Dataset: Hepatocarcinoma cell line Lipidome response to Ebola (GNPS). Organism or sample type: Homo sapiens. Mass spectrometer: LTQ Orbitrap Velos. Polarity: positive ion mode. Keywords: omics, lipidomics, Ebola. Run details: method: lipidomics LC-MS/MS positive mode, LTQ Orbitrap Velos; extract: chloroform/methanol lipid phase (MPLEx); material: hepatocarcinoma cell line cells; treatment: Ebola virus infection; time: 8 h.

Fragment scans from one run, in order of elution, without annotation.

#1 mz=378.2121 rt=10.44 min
[
mz[85.0831] = 278
mz[95.1287] = 261
mz[97.0524] = 329
mz[101.1215] = 316
mz[111.1236] = 226
mz[113.0859] = 440
mz[115.0927] = 519
mz[123.0646] = 398
mz[141.1660] = 333
mz[157.1275] = 353
mz[248.1938] = 358
mz[359.3640] = 235
mz[360.3698] = 1000
mz[361.2742] = 503
]

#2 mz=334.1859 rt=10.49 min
[
mz[97.1326] = 322
mz[99.0461] = 178
mz[101.1255] = 188
mz[109.1133] = 166
mz[113.1261] = 161
mz[115.1522] = 198
mz[149.1903] = 142
mz[167.1441] = 208
mz[169.1383] = 222
mz[171.1901] = 160
mz[274.1779] = 132
mz[299.1917] = 168
mz[316.1261] = 385
mz[317.1482] = 1000
]

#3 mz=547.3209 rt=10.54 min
[
mz[311.3592] = 101
mz[417.3219] = 283
mz[459.3144] = 144
mz[470.3193] = 48
mz[471.3398] = 70
mz[473.3446] = 59
mz[487.3084] = 219
mz[489.4117] = 118
mz[501.4966] = 62
mz[503.3046] = 63
mz[512.4131] = 139
mz[528.5831] = 132
mz[529.4384] = 1000
mz[530.4016] = 465
]

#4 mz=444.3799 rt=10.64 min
[
mz[123.0502] = 48
mz[183.0761] = 47
mz[194.9185] = 33
mz[311.3584] = 52
mz[314.1723] = 36
mz[356.1878] = 43
mz[367.0635] = 42
mz[370.2036] = 35
mz[381.2035] = 43
mz[384.1250] = 79
mz[385.2305] = 42
mz[409.2859] = 186
mz[426.2415] = 262
mz[427.2284] = 1000
]

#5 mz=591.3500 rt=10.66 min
[
mz[313.2795] = 55
mz[417.1938] = 64
mz[461.2072] = 247
mz[497.1918] = 59
mz[503.3757] = 97
mz[515.1608] = 104
mz[517.3268] = 90
mz[529.4155] = 92
mz[531.2558] = 249
mz[533.3680] = 222
mz[555.3558] = 132
mz[556.3706] = 63
mz[573.3359] = 1000
mz[574.4182] = 499
]

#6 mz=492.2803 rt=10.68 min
[
mz[113.1138] = 91
mz[115.0742] = 98
mz[123.1373] = 171
mz[131.0948] = 101
mz[141.0719] = 90
mz[157.0711] = 134
mz[345.2790] = 118
mz[362.3391] = 345
mz[432.3962] = 225
mz[434.2507] = 124
mz[457.2870] = 165
mz[473.4171] = 314
mz[474.4044] = 1000
mz[475.3086] = 547
]

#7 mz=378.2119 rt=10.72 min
[
mz[97.1295] = 423
mz[99.0933] = 599
mz[101.1029] = 418
mz[111.1006] = 433
mz[113.1046] = 476
mz[115.0429] = 449
mz[123.0413] = 283
mz[141.0685] = 319
mz[157.0081] = 355
mz[248.2597] = 353
mz[318.2152] = 302
mz[359.3974] = 355
mz[360.2095] = 1000
mz[361.2051] = 705
]

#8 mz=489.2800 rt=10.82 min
[
mz[151.1557] = 84
mz[283.1953] = 88
mz[377.2540] = 97
mz[401.2153] = 168
mz[429.3772] = 207
mz[431.4108] = 165
mz[433.3203] = 111
mz[445.3945] = 105
mz[453.2416] = 95
mz[454.2751] = 129
mz[470.8270] = 319
mz[471.4593] = 1000
mz[472.3109] = 475
mz[480.9817] = 475
]

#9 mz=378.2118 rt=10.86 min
[
mz[95.1293] = 266
mz[97.1168] = 585
mz[99.0834] = 604
mz[111.1194] = 351
mz[113.0663] = 504
mz[123.0927] = 338
mz[141.1217] = 599
mz[142.1528] = 172
mz[248.1236] = 578
mz[318.2153] = 270
mz[342.2637] = 268
mz[343.3010] = 240
mz[360.2927] = 1000
mz[361.2732] = 800
]

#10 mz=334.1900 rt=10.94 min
[
mz[99.1126] = 76
mz[101.0991] = 126
mz[109.1006] = 77
mz[111.0300] = 74
mz[149.1476] = 85
mz[157.0925] = 59
mz[167.1263] = 72
mz[169.0960] = 102
mz[171.1976] = 98
mz[274.1379] = 63
mz[278.3281] = 92
mz[299.3537] = 237
mz[316.2653] = 291
mz[317.2639] = 1000
]

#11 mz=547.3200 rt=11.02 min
[
mz[122.9922] = 79
mz[237.2575] = 192
mz[417.1965] = 197
mz[459.2944] = 90
mz[471.2447] = 77
mz[487.3419] = 204
mz[489.2362] = 231
mz[501.4265] = 77
mz[503.2846] = 92
mz[511.4612] = 108
mz[512.4982] = 127
mz[528.7191] = 219
mz[529.3907] = 1000
mz[530.3592] = 541
]

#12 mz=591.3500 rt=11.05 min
[
mz[447.4287] = 58
mz[461.3203] = 180
mz[491.3940] = 62
mz[503.4449] = 129
mz[517.3898] = 76
mz[531.4592] = 170
mz[533.3143] = 170
mz[545.4965] = 88
mz[547.3516] = 69
mz[555.6432] = 69
mz[556.4335] = 72
mz[572.7285] = 168
mz[573.4691] = 1000
mz[574.4203] = 477
]

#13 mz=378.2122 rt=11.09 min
[
mz[95.1184] = 236
mz[97.0319] = 454
mz[99.0496] = 569
mz[101.1196] = 222
mz[113.1270] = 454
mz[123.1165] = 192
mz[137.0393] = 261
mz[141.0422] = 308
mz[157.1198] = 329
mz[248.2174] = 498
mz[318.2078] = 181
mz[343.2966] = 192
mz[360.1629] = 1000
mz[361.2947] = 704
]

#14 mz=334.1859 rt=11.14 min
[
mz[97.0855] = 126
mz[99.0650] = 101
mz[100.9745] = 122
mz[111.1053] = 92
mz[113.1170] = 89
mz[115.1282] = 67
mz[149.1404] = 79
mz[169.1825] = 75
mz[171.2143] = 141
mz[264.1720] = 81
mz[278.3440] = 79
mz[299.2695] = 262
mz[316.2604] = 297
mz[317.2293] = 1000
]

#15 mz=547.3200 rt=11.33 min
[
mz[311.3821] = 99
mz[345.1904] = 73
mz[417.2565] = 368
mz[447.3231] = 81
mz[459.4050] = 105
mz[473.3588] = 82
mz[487.2792] = 265
mz[489.3704] = 214
mz[511.4554] = 108
mz[512.3180] = 133
mz[528.5168] = 212
mz[529.4327] = 1000
mz[530.4295] = 539
mz[538.1841] = 73
]

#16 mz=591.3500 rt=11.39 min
[
mz[403.2476] = 86
mz[417.2475] = 69
mz[461.3892] = 226
mz[503.3748] = 143
mz[517.1549] = 93
mz[531.4324] = 258
mz[533.3717] = 231
mz[545.5478] = 82
mz[547.4095] = 78
mz[555.3381] = 87
mz[556.3851] = 93
mz[572.6405] = 184
mz[573.5052] = 1000
mz[574.4256] = 529
]

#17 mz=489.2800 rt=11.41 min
[
mz[317.1997] = 230
mz[359.3570] = 131
mz[377.1436] = 361
mz[389.4206] = 90
mz[401.3282] = 249
mz[429.3163] = 200
mz[431.3439] = 161
mz[433.3131] = 149
mz[443.3911] = 135
mz[453.3165] = 147
mz[470.5100] = 143
mz[471.3907] = 1000
mz[472.2901] = 429
mz[480.8640] = 437
]

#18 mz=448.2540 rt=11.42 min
[
mz[97.1339] = 192
mz[99.0787] = 168
mz[111.1425] = 143
mz[113.0592] = 173
mz[115.0483] = 170
mz[141.1671] = 333
mz[169.1122] = 247
mz[289.1423] = 141
mz[290.3257] = 230
mz[318.2545] = 336
mz[413.3250] = 308
mz[429.3545] = 255
mz[430.3899] = 495
mz[431.2689] = 1000
]

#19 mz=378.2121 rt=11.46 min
[
mz[99.0815] = 771
mz[111.1389] = 284
mz[113.1492] = 277
mz[115.1286] = 485
mz[123.1151] = 289
mz[141.1766] = 464
mz[142.1336] = 162
mz[157.1500] = 247
mz[231.2006] = 166
mz[248.1088] = 424
mz[318.2889] = 193
mz[343.2899] = 203
mz[360.3136] = 1000
mz[361.3335] = 901
]

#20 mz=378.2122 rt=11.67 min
[
mz[95.1125] = 212
mz[97.0474] = 253
mz[99.0570] = 432
mz[101.1254] = 214
mz[111.1143] = 243
mz[113.0987] = 393
mz[115.1003] = 418
mz[123.1402] = 313
mz[141.1837] = 230
mz[157.0705] = 279
mz[248.1537] = 527
mz[343.2759] = 239
mz[360.3192] = 900
mz[361.2078] = 1000
]

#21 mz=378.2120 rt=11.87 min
[
mz[97.0906] = 404
mz[99.0900] = 728
mz[101.0927] = 244
mz[111.1493] = 319
mz[113.0558] = 324
mz[115.0856] = 536
mz[123.0784] = 301
mz[137.0265] = 237
mz[157.1112] = 273
mz[248.1345] = 497
mz[318.2012] = 214
mz[359.4177] = 217
mz[360.3904] = 1000
mz[361.3084] = 525
]

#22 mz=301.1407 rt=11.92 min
[
mz[125.0912] = 130
mz[171.1378] = 256
mz[189.1588] = 232
mz[213.2147] = 276
mz[241.0583] = 365
mz[243.1685] = 275
mz[245.1183] = 157
mz[255.1153] = 268
mz[259.2230] = 316
mz[265.2285] = 138
mz[273.1765] = 162
mz[283.2839] = 1000
mz[284.1743] = 507
mz[301.1390] = 684
]

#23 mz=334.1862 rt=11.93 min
[
mz[97.0720] = 403
mz[99.0774] = 236
mz[101.0842] = 266
mz[113.0771] = 274
mz[115.0431] = 373
mz[157.1642] = 357
mz[167.1050] = 170
mz[169.1333] = 166
mz[171.1475] = 329
mz[204.2277] = 227
mz[298.3293] = 151
mz[299.2977] = 193
mz[316.3000] = 1000
mz[317.1726] = 942
]

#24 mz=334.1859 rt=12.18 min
[
mz[97.1153] = 309
mz[99.1013] = 145
mz[101.1205] = 347
mz[111.1524] = 186
mz[113.1526] = 240
mz[115.1022] = 168
mz[149.1347] = 131
mz[157.1013] = 172
mz[166.8940] = 157
mz[169.1674] = 229
mz[171.0367] = 341
mz[299.3114] = 151
mz[316.2272] = 635
mz[317.2686] = 1000
]

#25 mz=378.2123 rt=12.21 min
[
mz[97.0834] = 358
mz[99.1039] = 658
mz[101.1205] = 221
mz[113.1115] = 443
mz[115.0163] = 519
mz[123.1044] = 249
mz[141.0426] = 336
mz[157.0800] = 350
mz[231.0273] = 256
mz[248.2024] = 532
mz[343.2257] = 203
mz[359.3241] = 196
mz[360.2079] = 1000
mz[361.1243] = 769
]

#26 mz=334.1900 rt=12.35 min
[
mz[99.0993] = 106
mz[101.1021] = 355
mz[109.0642] = 125
mz[111.1031] = 106
mz[115.0458] = 213
mz[141.1788] = 118
mz[149.1586] = 154
mz[169.0507] = 211
mz[171.1506] = 244
mz[204.2023] = 96
mz[274.2419] = 98
mz[299.2149] = 148
mz[316.1960] = 608
mz[317.1389] = 1000
]

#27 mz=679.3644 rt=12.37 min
[
mz[435.2899] = 32
mz[549.3540] = 35
mz[551.3030] = 34
mz[565.2719] = 31
mz[591.3729] = 31
mz[619.4169] = 42
mz[621.3170] = 1000
mz[622.3656] = 212
mz[639.4003] = 38
mz[661.4627] = 116
mz[662.4686] = 141
mz[663.4869] = 54
]

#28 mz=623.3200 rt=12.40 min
[
mz[147.1173] = 93
mz[148.1205] = 48
mz[239.0472] = 33
mz[244.9978] = 94
mz[295.1098] = 47
mz[296.1132] = 37
mz[321.0296] = 46
mz[377.0923] = 94
mz[378.0959] = 84
mz[433.1551] = 533
mz[434.1581] = 810
mz[435.1608] = 124
mz[566.2526] = 43
mz[623.3179] = 1000
]

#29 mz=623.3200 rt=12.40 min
[
mz[271.2317] = 90
mz[272.2501] = 114
mz[335.1876] = 95
mz[336.2117] = 123
mz[377.1271] = 95
mz[433.2166] = 579
mz[434.1924] = 840
mz[435.1539] = 160
mz[454.1781] = 90
mz[509.2274] = 139
mz[510.2491] = 432
mz[565.4380] = 185
mz[566.2991] = 1000
mz[567.2838] = 289
]

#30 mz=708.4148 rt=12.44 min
[
mz[355.1864] = 73
mz[368.3018] = 156
mz[369.2565] = 70
mz[407.1856] = 141
mz[416.0524] = 100
mz[436.5304] = 76
mz[514.6953] = 101
mz[545.5230] = 67
mz[578.4308] = 107
mz[621.3582] = 1000
mz[622.4010] = 363
mz[632.7625] = 65
mz[664.0891] = 74
mz[673.4229] = 124
]

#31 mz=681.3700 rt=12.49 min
[
mz[320.2005] = 52
mz[351.2714] = 56
mz[411.2455] = 55
mz[467.2277] = 50
mz[479.3251] = 43
mz[551.3295] = 61
mz[621.3538] = 298
mz[622.3651] = 1000
mz[625.3936] = 127
mz[637.8058] = 49
mz[639.4741] = 333
mz[662.4815] = 73
mz[663.5662] = 113
mz[673.0827] = 62
]

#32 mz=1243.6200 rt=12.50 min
[
mz[566.0554] = 37
mz[621.3723] = 746
mz[622.3831] = 1000
mz[623.3372] = 682
]

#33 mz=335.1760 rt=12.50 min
[
mz[205.1267] = 51
mz[213.1455] = 59
mz[215.2468] = 48
mz[223.0597] = 192
mz[231.2218] = 31
mz[243.1228] = 539
mz[271.2256] = 404
mz[277.0906] = 116
mz[279.1021] = 1000
mz[281.2570] = 44
mz[317.3125] = 100
mz[335.1805] = 50
]

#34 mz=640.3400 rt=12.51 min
[
mz[387.3205] = 59
mz[388.2975] = 50
mz[433.1540] = 209
mz[434.2672] = 234
mz[510.2378] = 42
mz[527.6833] = 35
mz[580.6082] = 35
mz[584.3766] = 378
mz[605.5694] = 31
mz[622.4384] = 150
mz[623.4249] = 1000
]

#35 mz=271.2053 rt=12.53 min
[
mz[121.1531] = 110
mz[159.0723] = 362
mz[211.1629] = 38
mz[213.1629] = 63
mz[215.1123] = 1000
mz[253.2250] = 57
]

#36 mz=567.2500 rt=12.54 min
[
mz[215.1431] = 108
mz[216.1474] = 104
mz[223.0524] = 106
mz[272.2110] = 121
mz[273.2134] = 110
mz[279.1160] = 85
mz[280.1180] = 138
mz[377.0913] = 205
mz[378.0964] = 237
mz[454.1267] = 98
mz[455.1297] = 138
mz[510.1877] = 257
mz[511.1917] = 550
mz[567.2530] = 1000
]

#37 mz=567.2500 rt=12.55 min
[
mz[216.2050] = 35
mz[271.2458] = 48
mz[272.2425] = 61
mz[273.2647] = 53
mz[280.1074] = 36
mz[335.2074] = 80
mz[336.2067] = 130
mz[337.2139] = 99
mz[454.1769] = 38
mz[455.1212] = 55
mz[509.2330] = 101
mz[510.2480] = 602
mz[511.2145] = 1000
mz[549.4341] = 35
]

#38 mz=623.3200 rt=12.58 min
[
mz[147.1171] = 78
mz[148.1205] = 40
mz[239.0467] = 28
mz[244.9977] = 69
mz[295.1101] = 33
mz[296.1135] = 35
mz[321.0285] = 34
mz[377.0922] = 77
mz[378.0953] = 62
mz[433.1548] = 420
mz[434.1579] = 645
mz[435.1605] = 122
mz[566.2543] = 26
mz[623.3179] = 1000
]

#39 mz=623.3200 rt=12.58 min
[
mz[242.2239] = 79
mz[271.2737] = 92
mz[272.2613] = 138
mz[335.1891] = 95
mz[336.2343] = 136
mz[337.2979] = 84
mz[433.2276] = 245
mz[434.2285] = 346
mz[509.2888] = 90
mz[510.2685] = 305
mz[511.2535] = 333
mz[565.3098] = 100
mz[566.3479] = 769
mz[567.3248] = 1000
]

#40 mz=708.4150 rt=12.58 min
[
mz[169.1024] = 134
mz[460.2099] = 201
mz[479.4449] = 136
mz[494.3470] = 150
mz[578.4278] = 195
mz[620.5054] = 136
mz[621.3990] = 1000
mz[622.3915] = 758
mz[632.5078] = 159
mz[646.5060] = 179
mz[648.4662] = 246
mz[664.5336] = 184
mz[690.7050] = 329
mz[691.5900] = 166
]

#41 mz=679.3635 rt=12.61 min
[
mz[184.1489] = 1000
mz[209.1036] = 187
mz[351.1891] = 174
mz[437.4475] = 176
mz[521.2827] = 177
mz[549.4742] = 275
mz[581.4686] = 192
mz[583.3639] = 193
mz[619.4860] = 285
mz[621.5860] = 635
mz[633.5625] = 155
mz[635.5094] = 264
mz[661.4764] = 875
mz[662.6865] = 511
]

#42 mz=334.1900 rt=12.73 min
[
mz[97.0746] = 460
mz[99.1212] = 208
mz[101.1335] = 236
mz[111.1458] = 190
mz[113.1301] = 275
mz[115.0489] = 301
mz[123.1058] = 256
mz[149.1287] = 271
mz[157.0638] = 257
mz[171.1207] = 359
mz[274.2172] = 189
mz[299.1433] = 203
mz[316.1936] = 590
mz[317.1510] = 1000
]

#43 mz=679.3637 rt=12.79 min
[
mz[184.0877] = 1000
mz[185.1153] = 95
mz[435.3842] = 103
mz[447.4063] = 59
mz[547.4700] = 75
mz[549.3835] = 183
mz[565.4280] = 60
mz[605.5770] = 65
mz[619.5097] = 181
mz[621.3974] = 162
mz[623.5301] = 60
mz[661.0486] = 202
mz[661.6863] = 488
mz[662.5806] = 392
]

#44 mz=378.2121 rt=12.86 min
[
mz[85.0606] = 150
mz[97.1058] = 383
mz[109.1336] = 163
mz[113.1231] = 302
mz[115.0435] = 614
mz[123.1104] = 320
mz[141.1007] = 199
mz[157.1242] = 280
mz[231.1727] = 193
mz[248.1986] = 287
mz[290.2702] = 165
mz[343.2336] = 210
mz[360.2960] = 1000
mz[361.2667] = 646
]

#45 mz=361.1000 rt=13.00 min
[
mz[215.2312] = 37
mz[223.0898] = 80
mz[259.3031] = 33
mz[279.1012] = 225
mz[301.2613] = 68
mz[303.2605] = 38
mz[305.0331] = 1000
mz[315.2713] = 34
mz[319.2451] = 31
mz[325.2819] = 55
mz[343.2212] = 256
mz[344.2646] = 79
]

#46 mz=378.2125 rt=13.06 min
[
mz[99.1184] = 551
mz[101.0686] = 348
mz[111.0590] = 383
mz[115.1561] = 584
mz[141.0974] = 406
mz[142.1536] = 165
mz[157.0693] = 486
mz[231.2028] = 183
mz[248.2099] = 274
mz[311.0709] = 127
mz[343.3043] = 144
mz[359.3145] = 177
mz[360.3666] = 1000
mz[361.1926] = 771
]

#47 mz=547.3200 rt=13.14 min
[
mz[209.2138] = 191
mz[237.1967] = 207
mz[265.2090] = 263
mz[311.2410] = 114
mz[417.1460] = 231
mz[459.4019] = 122
mz[473.4619] = 93
mz[487.2469] = 155
mz[489.3349] = 203
mz[511.2062] = 93
mz[512.3132] = 124
mz[528.7373] = 241
mz[529.4163] = 1000
mz[530.3473] = 534
]

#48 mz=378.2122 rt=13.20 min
[
mz[99.0732] = 587
mz[113.1315] = 301
mz[115.1144] = 300
mz[123.1329] = 330
mz[141.1737] = 354
mz[157.0638] = 276
mz[195.1463] = 137
mz[231.2235] = 121
mz[248.2531] = 265
mz[318.1704] = 193
mz[322.1849] = 115
mz[343.3385] = 144
mz[360.3536] = 1000
mz[361.2690] = 675
]

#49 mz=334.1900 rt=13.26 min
[
mz[97.1299] = 114
mz[113.0224] = 135
mz[139.1137] = 76
mz[141.1417] = 84
mz[149.1333] = 137
mz[157.1296] = 196
mz[169.1641] = 320
mz[171.1338] = 174
mz[204.2029] = 72
mz[257.2631] = 113
mz[274.1339] = 99
mz[299.1053] = 271
mz[316.2530] = 626
mz[317.2299] = 1000
]

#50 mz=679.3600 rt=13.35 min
[
mz[184.0479] = 1000
mz[185.0694] = 89
mz[421.2008] = 33
mz[435.3904] = 32
mz[463.2496] = 35
mz[549.3390] = 143
mz[591.5435] = 45
mz[619.5049] = 85
mz[621.5121] = 49
mz[623.6183] = 32
mz[661.4512] = 358
mz[662.5485] = 207
]

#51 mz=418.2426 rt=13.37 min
[
mz[71.1025] = 117
mz[85.0794] = 328
mz[113.1225] = 80
mz[127.0942] = 876
mz[148.9870] = 60
mz[261.1846] = 98
mz[275.0872] = 1000
mz[293.1583] = 436
mz[359.1493] = 97
mz[363.1552] = 112
mz[373.3863] = 76
mz[383.2403] = 88
mz[401.3084] = 523
mz[402.3134] = 122
]

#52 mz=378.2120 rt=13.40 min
[
mz[97.1270] = 372
mz[99.0683] = 754
mz[101.0943] = 502
mz[111.0488] = 598
mz[113.0977] = 418
mz[115.0578] = 490
mz[123.1131] = 427
mz[141.0158] = 353
mz[157.0849] = 405
mz[248.1849] = 608
mz[318.1784] = 371
mz[343.1687] = 282
mz[360.2295] = 1000
mz[361.1642] = 776
]

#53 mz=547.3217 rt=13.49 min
[
mz[135.0660] = 72
mz[237.2662] = 440
mz[293.3081] = 72
mz[311.3293] = 286
mz[339.3263] = 81
mz[417.3514] = 240
mz[459.4182] = 122
mz[473.5580] = 79
mz[487.3264] = 169
mz[489.3524] = 176
mz[511.3784] = 86
mz[512.3757] = 70
mz[529.3826] = 1000
mz[530.4337] = 381
]

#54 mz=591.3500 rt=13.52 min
[
mz[461.3310] = 245
mz[503.4963] = 186
mz[515.4500] = 129
mz[517.4847] = 143
mz[529.5246] = 145
mz[530.6150] = 70
mz[531.4797] = 253
mz[533.1851] = 176
mz[555.3128] = 142
mz[556.4380] = 123
mz[561.1950] = 68
mz[572.9334] = 239
mz[573.5539] = 1000
mz[574.5674] = 686
]

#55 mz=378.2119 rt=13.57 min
[
mz[95.1126] = 176
mz[99.1209] = 462
mz[101.0886] = 258
mz[111.0766] = 224
mz[113.0470] = 307
mz[115.1111] = 451
mz[123.1613] = 239
mz[141.0877] = 218
mz[142.1453] = 157
mz[157.1367] = 299
mz[248.1641] = 398
mz[343.2280] = 164
mz[360.3133] = 1000
mz[361.2170] = 745
]

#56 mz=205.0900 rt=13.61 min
[
mz[145.1734] = 76
mz[147.1757] = 33
mz[149.0460] = 1000
mz[159.0984] = 129
mz[161.0989] = 120
mz[162.1651] = 38
mz[163.1934] = 165
mz[177.2205] = 153
mz[187.1920] = 446
]

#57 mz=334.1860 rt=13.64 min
[
mz[97.0436] = 301
mz[111.0733] = 100
mz[113.1112] = 116
mz[115.0743] = 130
mz[127.0021] = 128
mz[139.1780] = 104
mz[149.1113] = 156
mz[157.1584] = 112
mz[169.0575] = 222
mz[171.1725] = 313
mz[204.2288] = 101
mz[257.1315] = 122
mz[316.3238] = 744
mz[317.1788] = 1000
]

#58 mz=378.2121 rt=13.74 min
[
mz[97.1327] = 268
mz[99.0147] = 453
mz[101.1004] = 223
mz[111.1142] = 331
mz[115.1179] = 526
mz[123.1289] = 213
mz[141.1180] = 265
mz[142.1405] = 146
mz[157.1585] = 284
mz[248.1294] = 306
mz[318.2759] = 145
mz[359.3923] = 225
mz[360.3158] = 1000
mz[361.2175] = 305
]

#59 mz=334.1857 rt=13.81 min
[
mz[97.0839] = 205
mz[99.1380] = 154
mz[101.0566] = 283
mz[113.0978] = 125
mz[115.0771] = 315
mz[141.1190] = 127
mz[157.1150] = 290
mz[167.0912] = 151
mz[169.1827] = 237
mz[171.0703] = 502
mz[292.2033] = 122
mz[299.2437] = 273
mz[316.2637] = 982
mz[317.2130] = 1000
]

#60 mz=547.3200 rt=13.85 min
[
mz[311.1972] = 387
mz[313.3505] = 237
mz[417.3532] = 141
mz[459.3078] = 159
mz[471.3807] = 71
mz[473.3026] = 95
mz[487.3090] = 182
mz[489.3413] = 124
mz[503.3634] = 91
mz[511.2495] = 86
mz[512.3951] = 114
mz[528.6833] = 215
mz[529.4076] = 1000
mz[530.3900] = 461
]

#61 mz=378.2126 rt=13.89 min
[
mz[99.1102] = 815
mz[101.0508] = 619
mz[109.1417] = 274
mz[113.0621] = 599
mz[115.0566] = 491
mz[123.0937] = 394
mz[157.1740] = 445
mz[248.0615] = 766
mz[318.1935] = 314
mz[332.4074] = 258
mz[343.2029] = 261
mz[359.4106] = 256
mz[360.3179] = 1000
mz[361.2059] = 751
]

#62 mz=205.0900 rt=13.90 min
[
mz[123.0839] = 36
mz[145.1555] = 189
mz[147.1201] = 94
mz[149.0302] = 1000
mz[159.1509] = 74
mz[163.1856] = 259
mz[177.0779] = 203
mz[187.1911] = 564
]

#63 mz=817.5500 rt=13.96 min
[
mz[219.1926] = 259
mz[401.3556] = 276
mz[481.3756] = 211
mz[629.5349] = 331
mz[632.6213] = 280
mz[685.4659] = 244
mz[687.4319] = 862
mz[729.6362] = 274
mz[757.6206] = 592
mz[759.5886] = 252
mz[761.5953] = 224
mz[787.4720] = 244
mz[799.5137] = 1000
mz[800.5303] = 452
]

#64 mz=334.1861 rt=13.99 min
[
mz[97.1068] = 262
mz[99.0599] = 133
mz[111.1297] = 158
mz[113.1252] = 158
mz[123.1257] = 101
mz[149.0455] = 123
mz[157.0340] = 200
mz[169.0694] = 206
mz[171.1151] = 203
mz[187.1581] = 106
mz[274.2041] = 148
mz[299.2775] = 136
mz[316.1567] = 822
mz[317.1523] = 1000
]

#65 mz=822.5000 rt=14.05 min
[
mz[325.2131] = 61
mz[368.1209] = 247
mz[382.2601] = 83
mz[386.2784] = 134
mz[548.3951] = 33
mz[586.3694] = 1000
mz[588.4055] = 49
mz[604.3902] = 466
mz[763.6481] = 56
mz[765.5755] = 54
mz[766.5317] = 375
mz[804.6113] = 62
]

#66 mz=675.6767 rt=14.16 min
[
mz[109.1005] = 74
mz[114.0913] = 72
mz[184.0738] = 1000
mz[185.0774] = 257
mz[186.0775] = 94
mz[197.0796] = 62
mz[243.9859] = 60
mz[298.1750] = 62
mz[303.3073] = 122
mz[321.3150] = 235
mz[338.3424] = 475
mz[372.1807] = 59
mz[529.6954] = 58
mz[589.2573] = 57
]

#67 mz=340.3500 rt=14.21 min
[
mz[241.2824] = 34
mz[242.2076] = 31
mz[284.3311] = 39
mz[304.3293] = 152
mz[305.3461] = 519
mz[322.3920] = 274
mz[323.3462] = 1000
]

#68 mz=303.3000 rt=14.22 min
[
mz[95.1049] = 356
mz[109.1402] = 311
mz[121.1301] = 554
mz[123.0981] = 256
mz[135.1162] = 1000
mz[149.1268] = 959
mz[163.1800] = 713
mz[177.1984] = 523
mz[191.2178] = 415
mz[205.1985] = 407
mz[219.2322] = 364
mz[221.2295] = 318
mz[233.2299] = 348
mz[247.2478] = 429
]

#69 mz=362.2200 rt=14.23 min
[
mz[94.8949] = 534
mz[95.0552] = 523
mz[97.0647] = 860
mz[99.0437] = 1000
mz[102.0382] = 532
mz[113.0594] = 684
mz[119.0859] = 809
mz[123.0796] = 657
mz[162.0714] = 566
mz[212.0072] = 551
mz[217.0148] = 522
mz[239.2370] = 489
mz[269.3143] = 652
mz[323.0559] = 534
]

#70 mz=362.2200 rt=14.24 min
[
mz[97.1285] = 238
mz[99.0962] = 196
mz[113.0549] = 261
mz[115.0571] = 100
mz[123.0714] = 147
mz[157.1183] = 211
mz[181.1557] = 126
mz[215.1725] = 74
mz[231.2034] = 56
mz[232.2521] = 70
mz[274.1550] = 60
mz[317.2920] = 81
mz[344.2876] = 320
mz[345.1907] = 1000
]

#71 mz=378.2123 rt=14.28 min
[
mz[85.1097] = 296
mz[97.0368] = 328
mz[99.0562] = 595
mz[111.1482] = 175
mz[113.1481] = 549
mz[115.1451] = 505
mz[123.1178] = 475
mz[137.1002] = 187
mz[157.1335] = 469
mz[248.2240] = 577
mz[289.3227] = 203
mz[318.0984] = 467
mz[360.1910] = 1000
mz[361.1349] = 707
]

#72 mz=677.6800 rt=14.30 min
[
mz[184.0334] = 907
mz[185.0926] = 180
mz[338.3391] = 472
mz[339.3613] = 1000
mz[340.4143] = 499
mz[487.2200] = 101
mz[547.4412] = 392
mz[563.4327] = 121
mz[589.2313] = 139
mz[617.4662] = 291
mz[619.4495] = 165
mz[631.5344] = 136
mz[659.4165] = 382
mz[660.2537] = 99
]

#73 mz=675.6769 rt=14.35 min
[
mz[184.1075] = 54
mz[321.2802] = 43
mz[338.3666] = 1000
mz[339.2681] = 40
mz[543.6296] = 41
mz[545.2969] = 214
mz[587.4432] = 76
mz[599.4736] = 48
mz[601.5314] = 41
mz[613.4915] = 46
mz[615.3143] = 155
mz[617.5807] = 88
mz[657.5498] = 299
mz[658.6329] = 113
]

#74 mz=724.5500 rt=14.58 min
[
mz[184.0547] = 1000
mz[541.4654] = 64
mz[594.3406] = 32
mz[664.2704] = 32
mz[665.4877] = 271
mz[666.5439] = 40
mz[706.5820] = 58
mz[707.5297] = 62
mz[716.0321] = 32
]

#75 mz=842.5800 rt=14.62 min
[
mz[485.3405] = 402
mz[657.7795] = 193
mz[662.5814] = 162
mz[689.1313] = 190
mz[702.6903] = 455
mz[712.5734] = 434
mz[781.8292] = 255
mz[782.6702] = 183
mz[783.6273] = 126
mz[784.6946] = 166
mz[806.6395] = 250
mz[824.5989] = 1000
mz[825.5728] = 229
mz[833.4760] = 133
]

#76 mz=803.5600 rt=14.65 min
[
mz[94.0266] = 35
mz[184.0736] = 71
mz[219.1747] = 1000
mz[220.1781] = 746
mz[221.1810] = 153
mz[306.9589] = 48
mz[343.3153] = 36
mz[416.8864] = 44
mz[504.5330] = 41
mz[566.9008] = 40
mz[576.2630] = 43
]

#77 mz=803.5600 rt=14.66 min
[
mz[203.1134] = 64
mz[204.1310] = 53
mz[219.1466] = 1000
mz[220.1620] = 841
mz[221.1741] = 177
mz[729.6301] = 55
mz[730.4952] = 125
mz[784.9689] = 66
mz[786.3406] = 714
]

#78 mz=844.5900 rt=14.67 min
[
mz[184.0678] = 554
mz[573.4501] = 433
mz[656.4011] = 465
mz[664.6891] = 508
mz[714.5565] = 1000
mz[724.5470] = 766
mz[743.5822] = 404
mz[756.7260] = 534
mz[784.0145] = 476
mz[784.7999] = 448
mz[785.6829] = 893
mz[787.0272] = 442
mz[826.6131] = 572
mz[827.6334] = 543
]

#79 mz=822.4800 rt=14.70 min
[
mz[386.3271] = 95
mz[518.3306] = 73
mz[548.5178] = 44
mz[549.5978] = 47
mz[551.6479] = 39
mz[604.4097] = 1000
mz[692.5716] = 78
mz[702.6041] = 67
mz[761.7789] = 37
mz[762.6344] = 62
mz[763.7644] = 113
mz[764.6520] = 37
mz[803.7350] = 46
mz[804.8062] = 117
]

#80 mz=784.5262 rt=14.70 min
[
mz[95.0849] = 66
mz[97.0651] = 81
mz[118.0285] = 67
mz[123.0415] = 153
mz[133.0872] = 74
mz[184.0736] = 1000
mz[195.1006] = 72
mz[196.1045] = 86
mz[219.1741] = 160
mz[253.7888] = 68
mz[535.2458] = 69
mz[599.5001] = 222
mz[599.7508] = 72
mz[668.0709] = 65
]

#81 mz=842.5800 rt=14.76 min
[
mz[213.2539] = 481
mz[352.1656] = 452
mz[550.4792] = 641
mz[639.2850] = 495
mz[662.5825] = 622
mz[712.5468] = 846
mz[739.4094] = 485
mz[783.3900] = 419
mz[784.7256] = 536
mz[798.7715] = 495
mz[806.3728] = 444
mz[807.4936] = 600
mz[824.6876] = 1000
mz[839.0330] = 455
]

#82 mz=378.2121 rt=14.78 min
[
mz[97.1317] = 672
mz[99.0599] = 877
mz[111.0249] = 383
mz[113.1125] = 482
mz[114.9996] = 594
mz[123.0872] = 379
mz[141.1792] = 393
mz[142.0407] = 208
mz[157.1114] = 602
mz[248.2437] = 326
mz[318.2901] = 236
mz[359.2805] = 405
mz[360.2839] = 1000
mz[361.2074] = 805
]

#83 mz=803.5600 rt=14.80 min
[
mz[184.0732] = 69
mz[204.8760] = 31
mz[219.1745] = 1000
mz[220.1781] = 777
mz[221.1806] = 149
mz[296.8129] = 32
mz[458.8011] = 38
mz[559.0880] = 34
mz[603.6343] = 37
mz[649.4778] = 31
mz[716.4264] = 60
]

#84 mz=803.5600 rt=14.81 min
[
mz[203.1637] = 65
mz[204.1908] = 44
mz[219.1717] = 1000
mz[220.1699] = 800
mz[221.1718] = 185
mz[561.3265] = 43
mz[562.3604] = 42
mz[673.4376] = 40
mz[715.5331] = 31
mz[729.7957] = 69
mz[730.6021] = 94
mz[784.9202] = 61
mz[785.8579] = 185
mz[786.5834] = 446
]

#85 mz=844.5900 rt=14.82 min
[
mz[484.2977] = 264
mz[500.2048] = 273
mz[505.0217] = 244
mz[521.0731] = 278
mz[724.5736] = 629
mz[727.6544] = 289
mz[743.5685] = 259
mz[781.5408] = 245
mz[784.6471] = 710
mz[786.4375] = 332
mz[801.1021] = 280
mz[809.6816] = 410
mz[826.7916] = 1000
mz[827.6785] = 998
]

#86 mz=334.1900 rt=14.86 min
[
mz[97.0749] = 314
mz[99.0933] = 240
mz[113.0645] = 249
mz[115.1364] = 257
mz[149.0785] = 150
mz[157.1523] = 124
mz[167.0343] = 134
mz[171.1008] = 224
mz[187.1966] = 93
mz[218.1262] = 97
mz[274.2856] = 207
mz[299.2353] = 93
mz[316.2598] = 548
mz[317.1698] = 1000
]

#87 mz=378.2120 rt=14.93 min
[
mz[97.1096] = 404
mz[98.9843] = 722
mz[109.0730] = 253
mz[111.0897] = 456
mz[113.0793] = 458
mz[115.0501] = 835
mz[123.0639] = 441
mz[141.1011] = 438
mz[142.0872] = 241
mz[155.0905] = 235
mz[157.0128] = 471
mz[248.1380] = 482
mz[360.2817] = 1000
mz[361.1878] = 860
]

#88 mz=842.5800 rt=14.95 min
[
mz[368.1662] = 167
mz[588.8704] = 177
mz[657.6342] = 201
mz[712.5641] = 682
mz[755.6442] = 176
mz[757.4468] = 158
mz[768.6448] = 158
mz[782.6832] = 341
mz[784.6719] = 303
mz[789.9564] = 190
mz[806.7703] = 190
mz[807.5707] = 210
mz[824.6909] = 1000
mz[825.6800] = 575
]

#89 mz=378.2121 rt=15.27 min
[
mz[97.0900] = 289
mz[99.1323] = 583
mz[101.1346] = 245
mz[111.1104] = 202
mz[113.1057] = 333
mz[115.1510] = 346
mz[123.1357] = 232
mz[141.1703] = 262
mz[157.1751] = 298
mz[248.1746] = 317
mz[318.2578] = 126
mz[343.1190] = 179
mz[360.1834] = 1000
mz[361.2331] = 468
]

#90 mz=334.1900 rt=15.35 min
[
mz[97.1342] = 258
mz[99.0297] = 296
mz[109.1155] = 175
mz[111.0501] = 118
mz[113.0574] = 321
mz[149.1262] = 187
mz[157.1400] = 124
mz[167.1479] = 154
mz[169.1206] = 155
mz[171.0930] = 293
mz[274.2043] = 222
mz[299.2052] = 150
mz[316.1433] = 776
mz[317.1790] = 1000
]

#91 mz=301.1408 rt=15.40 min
[
mz[123.1266] = 119
mz[191.2062] = 90
mz[197.0476] = 81
mz[201.2193] = 125
mz[213.0615] = 109
mz[223.0508] = 107
mz[241.1906] = 173
mz[243.1790] = 158
mz[245.2405] = 146
mz[255.1741] = 187
mz[265.1973] = 101
mz[283.1187] = 1000
mz[284.0704] = 167
mz[301.1450] = 565
]
